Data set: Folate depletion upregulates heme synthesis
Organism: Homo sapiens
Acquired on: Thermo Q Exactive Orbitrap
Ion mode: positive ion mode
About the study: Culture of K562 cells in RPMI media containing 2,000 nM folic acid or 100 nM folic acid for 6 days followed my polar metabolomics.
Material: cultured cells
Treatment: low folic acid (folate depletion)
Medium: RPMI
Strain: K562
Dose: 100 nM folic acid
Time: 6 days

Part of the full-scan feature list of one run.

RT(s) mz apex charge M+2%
27 74.097 7.2e6 - -
45 130.159 1.7e6 - -
73 74.097 4.8e6 - -
95 836.544 1.8e6 1 -
97 750.541 4.2e6 1 27
97 792.553 3.2e6 1 -
97 794.567 2.4e6 1 -
97 627.535 2.1e6 1 -
97 748.527 2.0e6 1 -
97 838.559 2.0e6 1 -
97 385.274 1.7e6 - -
97 87.398 1.6e6 - -
99 786.600 8.2e7 1 28
99 808.584 3.3e7 1 -
99 782.569 2.8e7 1 -
99 784.584 2.2e7 1 -
99 391.284 1.9e7 1 -
99 806.569 1.8e7 1 -
99 810.599 1.4e7 1 -
99 834.600 1.2e7 1 -
99 436.342 1.1e7 1 5
99 780.553 8.9e6 1 -
99 832.585 8.9e6 1 -
99 836.614 7.6e6 1 28
99 812.615 6.9e6 1 -
99 744.554 5.3e6 1 -
99 766.537 5.2e6 1 -
99 774.600 5.1e6 1 8
99 744.590 5.1e6 1 -
99 84.620 4.3e6 - -
99 792.589 3.4e6 1 -
99 768.551 3.3e6 1 -
99 766.573 3.1e6 1 -
99 87.399 3.1e6 - -
99 724.528 2.8e6 1 21
99 794.604 2.7e6 1 27
99 790.535 2.2e6 1 -
99 84.619 2.0e6 - -
99 125.000 1.8e6 - -
99 862.631 1.8e6 1 -
